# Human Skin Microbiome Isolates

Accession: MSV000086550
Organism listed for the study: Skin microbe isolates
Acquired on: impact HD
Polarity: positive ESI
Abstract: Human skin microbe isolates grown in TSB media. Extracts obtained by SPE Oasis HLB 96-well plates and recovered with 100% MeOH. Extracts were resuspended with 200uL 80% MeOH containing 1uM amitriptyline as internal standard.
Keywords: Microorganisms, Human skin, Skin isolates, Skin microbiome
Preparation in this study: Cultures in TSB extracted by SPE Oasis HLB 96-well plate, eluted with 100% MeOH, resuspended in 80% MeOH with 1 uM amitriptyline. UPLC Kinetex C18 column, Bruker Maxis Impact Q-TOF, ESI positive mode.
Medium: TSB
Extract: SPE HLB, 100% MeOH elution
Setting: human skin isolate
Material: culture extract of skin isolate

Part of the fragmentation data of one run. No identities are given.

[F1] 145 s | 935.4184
mz,rel_int
486.2156,999
733.3181,465
203.0845,346
284.1110,320
155.0589,300
932.4585,293
269.1113,289
244.1142,281
287.1236,279
487.2163,257
189.0676,245
127.0603,226
286.1263,222
933.4611,219
171.0562,208
734.3209,185
450.1939,175
414.1934,153
603.3109,149
268.1154,145
274.1273,144
649.2844,143
382.2018,125
422.1984,122
931.4557,117
187.0876,117
715.3026,115
553.2610,114
115.0592,111
213.0688,111
226.1026,109
695.3447,106
357.1663,106
129.0769,103
141.0426,99
454.2187,98

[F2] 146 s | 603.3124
mz,rel_int
244.1142,999
197.1098,193
147.0532,172
169.1123,157
603.3126,150
245.1166,136
136.0510,105
70.0319,96
407.1859,86
233.1132,77
155.0590,76
171.0553,72
227.0864,64
127.0612,64
261.1099,58
504.2406,51
129.0769,51
360.1829,45
189.0668,39
130.0246,36
143.0576,34
86.0291,34
226.1024,32
198.1119,31
115.0596,29
342.1727,27
408.1886,25
187.0885,24
86.0653,21
170.1153,21
457.2393,20

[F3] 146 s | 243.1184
mz,rel_int
84.0134,999
227.0682,972
86.0657,766
120.0541,215
123.0006,209
166.0477,205
132.0771,190
199.0721,186
184.0592,156
139.0343,148
105.0406,147
97.0101,114
209.0551,110
167.0326,109
70.0314,102
84.0491,87
98.9462,85
151.0629,85
129.0760,74
96.9804,74
197.1105,72
125.0148,69
154.0503,64
110.0422,63
228.0822,62
165.0789,56
171.0713,53
185.0561,47
192.0291,46
87.0696,45
159.0675,45
79.0227,45
149.0175,43
146.0388,42
133.0398,41
98.0291,40

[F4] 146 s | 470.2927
mz,rel_int
183.1292,999
211.1266,600
147.0532,579
129.0772,466
70.0319,367
357.2036,327
86.0656,302
171.0555,296
155.0588,293
260.1461,250
127.0612,244
189.0676,224
143.0578,208
120.0542,205
130.0244,204
136.0510,203
86.0292,197
115.0595,158
184.1326,147
470.2921,140
166.0659,138
143.0943,136
84.0493,126
110.0438,116
226.1029,115
169.1117,94
193.0779,93
212.1278,93
169.0777,88
141.0783,77
453.2878,72
187.0892,72
358.2075,71
242.0995,67
72.0477,60
197.1099,60

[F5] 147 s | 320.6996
mz,rel_int
120.0544,999
110.0434,937
84.0499,844
70.0316,619
129.0773,578
175.0985,546
86.0656,526
127.0608,520
155.0585,468
136.0504,329
169.1122,318
72.0479,299
208.0799,223
263.1262,185
166.0397,181
146.0363,176
162.0710,171
185.1441,166
255.1331,162
158.0712,160
251.1353,148
116.0440,144
175.0647,143
197.1104,139
165.0327,138
130.0407,137
130.0771,132
141.0791,132
159.0899,128
272.1593,127
235.1051,119
261.1094,112
178.1132,111
115.0595,111
156.0583,109
233.1180,108

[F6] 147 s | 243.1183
mz,rel_int
84.0130,999
227.0681,844
86.0650,550
123.0006,237
132.0764,185
139.0334,182
120.0530,174
166.0464,155
199.0708,147
167.0302,142
97.0101,137
184.0592,121
105.0421,119
209.0556,109
197.1091,102
149.0184,88
96.9812,84
70.0317,77
84.0500,77
171.0703,71
98.9458,68
192.0302,67
132.0569,67
228.0715,64
182.0440,61
185.0546,57
103.0252,55
151.0639,50
125.0143,48
156.0597,48
165.0797,44
115.0293,42
154.0470,41
85.0178,37
98.0675,37
130.0255,37

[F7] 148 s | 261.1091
mz,rel_int
120.0544,999
170.0470,195
103.0260,135
160.0893,129
187.1030,116
86.0291,87
170.0759,72
121.0578,70
84.0491,69
91.0243,58
110.0436,58
116.0426,57
215.0990,52
70.0315,50
261.1086,50
86.0667,48
68.0156,45
98.9452,34
129.0778,30
152.0332,28
146.0371,28
158.0733,28
156.0545,27
136.0515,25
114.0280,24
124.0380,24
151.0259,22
171.0529,21

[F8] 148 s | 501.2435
mz,rel_int
215.1218,999
244.1140,956
147.0529,487
155.0589,433
385.2007,430
171.0556,377
127.0614,294
272.1469,276
70.0318,258
129.0769,211
143.0578,171
245.1166,165
386.2031,164
216.1247,160
86.0656,155
130.0247,154
86.0293,146
187.0662,145
498.2890,139
227.0868,125
169.1125,104
115.0599,99
120.0544,95
230.1121,95
226.1032,92
143.0943,79
268.1171,78
156.0606,77
261.1089,77
132.0550,77
159.0688,75
183.1294,71
339.1930,69
110.0436,69
84.0497,65
197.1100,65

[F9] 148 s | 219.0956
mz,rel_int
120.0545,999
146.0730,239
103.0261,193
113.0071,107
128.0335,96
91.0241,89
121.0580,76
129.0441,62
160.0533,54
132.0553,49
105.0413,46
98.9457,42
118.0369,34
130.0415,29
131.0476,24
93.0384,22
117.0305,21
143.0488,20

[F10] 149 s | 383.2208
mz,rel_int
155.0590,999
127.0611,550
183.1292,174
70.0321,105
240.1558,97
268.1521,92
116.0437,89
156.0619,82
173.0713,77
215.1221,65
86.0658,53
129.0769,43
211.1268,43
110.0434,35
128.0643,33
120.0540,31
84.0501,24
272.1472,23
169.1126,23
175.0978,21
184.1322,21

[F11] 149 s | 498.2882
mz,rel_int
215.1216,999
244.1142,635
155.0588,525
385.2004,488
127.0613,415
171.0555,398
147.0533,335
70.0320,302
272.1473,275
129.0770,273
183.1293,184
143.0575,180
86.0293,170
229.1031,168
86.0655,162
286.1276,155
120.0547,152
498.2892,151
115.0596,139
216.1245,137
386.2042,125
187.0658,113
496.2796,104
169.1125,100
110.0441,99
226.1022,94
227.0863,94
84.0498,88
143.0942,81
130.0251,80
226.1390,79
197.1100,76
268.1160,76
339.1932,74
230.1130,69
227.1216,65

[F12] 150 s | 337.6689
mz,rel_int
244.1138,999
143.0941,674
147.0530,560
233.1124,475
130.0247,302
70.0317,260
136.0512,227
227.0860,214
72.0478,148
261.1093,142
245.1167,123
171.0915,100
234.1155,68
144.0974,49
84.0131,44
129.0772,40
148.0556,34
115.0600,33
228.0899,32
262.1129,31
110.0440,24
268.1517,23
137.0550,21
71.0353,20

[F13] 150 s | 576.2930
mz,rel_int
171.0551,999
358.6917,953
129.0769,794
127.0609,458
155.0591,457
86.0294,412
86.0658,406
120.0540,383
359.1935,379
143.0579,367
242.0981,360
70.0316,359
189.0680,349
471.2318,349
244.1144,333
115.0596,310
143.0945,308
187.0518,306
370.2008,301
555.8029,296
159.0542,294
573.3112,284
177.0806,278
540.3094,256
226.1017,253
427.2256,188
226.1389,180
187.0886,175
300.1068,170
84.0497,169
428.2093,169
574.3098,164
556.2980,164
414.1947,164
171.0918,161
307.1729,154

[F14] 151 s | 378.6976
mz,rel_int
263.1251,999
110.0438,851
129.0771,790
155.0589,527
127.0611,448
166.0397,444
251.1358,416
84.0496,302
70.0318,290
234.1082,238
120.0543,236
209.0742,205
223.1387,192
226.1024,182
264.1279,171
235.1050,158
339.1931,157
224.1587,145
244.1136,129
86.0653,113
184.0883,113
176.0982,106
364.1672,102
336.1575,100
166.0648,94
252.1526,94
116.0438,85
178.1139,77
221.1229,74
139.0628,72
88.0090,71
357.2054,69
351.2433,69
130.0802,63
217.1160,62
233.1240,61

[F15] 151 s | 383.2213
mz,rel_int
127.0612,999
155.0590,945
70.0318,160
215.1214,139
116.0438,91
156.0613,86
128.0641,83
86.0659,79
183.1292,77
240.1547,57
129.0768,48
120.0545,42
268.1517,37
110.0436,37
173.0711,34
272.1468,29
136.0515,24
171.0556,24
169.1122,23
152.0478,23
84.0494,21

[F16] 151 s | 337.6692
mz,rel_int
244.1143,999
143.0943,720
147.0531,576
233.1127,508
70.0318,320
130.0247,295
136.0511,284
227.0862,216
72.0479,207
261.1089,142
171.0915,112
245.1168,105
234.1152,85
129.0771,75
144.0977,60
84.0132,56
115.0597,54
148.0556,46
110.0438,44
86.0656,39
84.0498,35
127.0609,34
120.0538,34
228.0898,30
169.0761,28
101.0417,27
262.1130,27
155.0593,26
268.1521,26
166.0733,25
131.0278,22
197.1088,21
226.1020,21
156.0550,20

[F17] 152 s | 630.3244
mz,rel_int
244.1143,999
217.1017,262
630.3240,212
411.2535,195
147.0532,182
312.1808,180
197.1097,160
245.1168,157
627.3694,134
318.1553,121
129.0770,119
211.1267,114
183.1298,100
169.1124,100
391.1906,92
369.1841,83
70.0319,82
155.0591,78
171.0556,77
240.1189,76
387.1951,74
227.0868,73
294.1693,69
120.0546,62
127.0612,60
412.2567,58
310.2004,57
628.3720,55
226.1024,53
528.3001,50
393.2426,44
199.0898,44
292.1896,42
189.0679,39
86.0658,39
313.1837,38

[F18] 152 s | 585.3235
mz,rel_int
226.1024,999
486.2521,517
585.3229,412
197.1101,320
339.1935,279
325.1770,259
198.1063,248
169.1125,220
148.0373,172
487.2553,170
371.1847,159
227.1054,143
101.0423,142
115.0598,139
438.2654,138
171.0556,138
70.0318,131
214.1382,130
469.2260,123
242.1348,101
307.1655,97
389.1962,82
340.1960,71
261.1306,68
270.1315,67
410.2701,62
326.1792,56
196.1256,56
416.2080,48
155.0589,48
372.1798,46
129.0770,44
439.2684,43
224.1229,42
225.1079,40
84.0134,38

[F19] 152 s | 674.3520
mz,rel_int
244.1142,999
155.0589,171
127.0611,152
504.2418,143
245.1156,134
233.1129,123
147.0534,117
189.0676,108
171.0555,107
187.0882,103
70.0319,89
261.1098,81
129.0769,60
414.2280,56
268.1524,54
227.0867,53
499.2585,48
505.2438,47
226.1034,46
86.0292,43
120.0543,43
143.0941,42
268.1171,41
674.3477,40
242.0984,40
171.0916,39
407.1870,39
143.0576,39
115.0599,36
471.2618,35
226.1385,31
177.0822,28
86.0658,27
183.1303,25
130.0249,24
234.1167,23

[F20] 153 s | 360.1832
mz,rel_int
217.1165,999
120.0545,828
70.0318,556
116.0439,537
263.1252,349
218.1196,139
169.0549,86
245.1131,76
121.0574,64
86.0656,51
129.0771,51
84.0496,46
264.1282,45
71.0355,38
148.0525,37
110.0438,35
117.0466,32
155.0590,31
183.1298,30
103.0259,25
115.0597,25
127.0611,24
169.1108,22

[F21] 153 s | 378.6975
mz,rel_int
263.1252,999
129.0771,810
110.0438,787
251.1354,432
166.0397,408
84.0499,253
234.1085,226
70.0320,205
120.0544,185
264.1288,183
223.1388,179
235.1042,164
226.1021,150
244.1143,149
339.1930,127
209.0744,113
364.1648,104
221.1230,103
176.0979,103
336.1581,96
178.1132,85
198.1052,80
322.1650,76
351.2418,75
86.0656,73
164.0594,71
155.0592,71
166.0646,71
224.1569,65
156.0540,61
357.2039,61
130.0800,60
217.1162,57
127.0617,57
252.1401,54
227.0874,54

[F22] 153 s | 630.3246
mz,rel_int
244.1143,999
171.0555,639
217.1016,516
129.0774,453
197.1101,411
155.0592,403
411.2531,376
312.1817,347
127.0611,319
189.0678,312
143.0580,306
70.0316,303
120.0548,293
183.1295,288
169.1123,270
211.1272,266
627.3702,264
318.1542,258
86.0295,254
300.1088,234
242.0992,225
86.0656,203
147.0528,200
226.1016,199
630.3273,193
115.0600,185
143.0942,179
245.1157,176
341.1725,175
199.0898,164
226.1382,138
310.2010,131
294.1698,130
171.0925,126
187.0889,126
240.1188,124

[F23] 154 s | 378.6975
mz,rel_int
263.1250,999
110.0436,891
129.0770,848
166.0396,417
251.1358,403
84.0497,337
70.0318,254
234.1080,226
223.1392,192
120.0546,186
264.1281,177
235.1046,163
226.1025,161
244.1144,133
176.0979,120
209.0746,109
336.1579,107
339.1938,102
221.1232,102
198.1055,98
178.1133,95
364.1643,84
322.1661,83
351.2412,82
156.0545,81
130.0803,80
86.0656,80
166.0643,78
164.0598,73
252.1396,70
111.0465,65
284.1590,64
217.1172,57
239.1348,56
361.2259,53
227.0881,52

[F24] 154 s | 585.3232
mz,rel_int
226.1024,999
486.2524,433
585.3228,307
197.1102,304
339.1935,246
198.1064,233
325.1769,232
171.0556,224
169.1125,208
70.0318,187
148.0373,176
155.0592,167
115.0597,163
371.1847,162
101.0424,159
487.2541,138
227.1052,135
129.0773,122
127.0613,119
214.1379,114
189.0671,105
469.2263,105
438.2652,98
242.1346,93
414.2283,83
86.0659,80
143.0574,78
307.1656,76
261.1307,75
86.0293,71
244.1144,71
326.1778,66
389.1962,66
340.1949,64
183.1295,60
120.0547,58

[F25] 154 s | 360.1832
mz,rel_int
217.1163,999
120.0546,834
116.0438,602
70.0319,580
263.1253,232
218.1197,141
245.1120,98
121.0582,77
169.0544,73
129.0772,60
127.0611,60
155.0592,58
115.0600,56
86.0658,56
110.0434,55
183.1299,51
100.0471,50
230.1234,47
169.1121,43
117.0473,41
84.0492,37
199.1259,36
264.1297,34
71.0349,31
103.0255,30
148.0527,29
171.0541,29
143.0943,28
229.1394,21
72.0474,20

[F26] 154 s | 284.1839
mz,rel_int
244.1504,999
70.0321,555
147.0888,554
183.1296,522
129.0770,477
86.0654,431
130.0610,256
84.0497,240
226.1387,197
211.1257,176
245.1538,156
110.0439,116
197.0492,94
156.0557,89
148.0914,78
115.0599,74
209.1104,66
253.1150,55
159.0703,53
130.0398,44
120.0548,43
195.0736,43
227.1275,42
260.1815,41
249.0870,41
144.0569,40
157.0524,39
151.0618,38
116.0450,35
170.0387,34
131.0639,32
136.0524,32
235.1034,31
184.1307,30
185.0524,29
87.0691,29

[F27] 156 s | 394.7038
mz,rel_int
286.1390,999
241.1143,961
371.2321,958
132.0772,677
86.0656,616
269.1111,524
243.1185,489
102.0263,469
197.1100,459
84.0134,427
258.1423,374
112.0595,230
227.0866,225
157.0866,212
372.2350,190
199.0894,173
242.1177,154
287.1413,143
130.0247,140
382.2010,139
354.2041,124
215.1219,112
70.0316,107
226.1031,105
129.0776,97
270.1134,92
140.0586,89
244.1186,88
241.0657,85
381.2164,83
115.0596,81
120.0545,77
198.1111,69
225.1079,63
133.0801,61
87.0691,54

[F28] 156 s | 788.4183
mz,rel_int
788.4182,999
786.9059,127
155.0593,102
675.3338,83
127.0612,72
771.3925,72
645.8383,71
786.3841,65
414.2277,55
171.0555,55
646.3395,53
244.1141,52
226.1023,51
286.1301,42
241.1149,39
70.0320,38
283.1264,36
269.1126,34
129.0774,30
772.3918,30
189.0678,29
268.1165,27
676.3369,25
511.2502,24
244.1507,23
115.0596,23
187.0879,23
658.3073,22
528.2759,21
674.3479,21
785.4005,21
243.1210,20
143.0580,20
416.2140,20
226.1389,19
380.1848,18

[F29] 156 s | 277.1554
mz,rel_int
211.1266,999
183.1298,930
70.0317,799
169.1127,562
136.0513,542
130.0248,479
86.0660,439
147.0532,353
244.1151,352
84.0133,285
107.0211,279
227.0862,255
171.0919,174
197.1101,160
98.0311,120
204.1217,109
126.0299,104
115.0602,96
264.1943,93
212.1287,84
184.1322,83
120.0539,78
137.0523,68
114.0645,63
72.0479,57
129.0762,51
119.0233,50
194.0996,45
170.1176,45
249.1443,44
194.1217,43
151.1008,43
121.0391,41
245.1175,40
148.0564,40
232.1177,36

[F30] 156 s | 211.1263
mz,rel_int
154.0512,999
138.1036,453
211.1266,368
70.0320,318
183.1293,260
86.0656,222
98.0309,179
153.0436,164
155.1315,142
114.0645,124
155.0568,77
194.0984,60
127.0615,52
137.0470,52
126.0529,41
111.9991,37
166.1013,36
139.1069,25
110.0321,24
113.0433,22
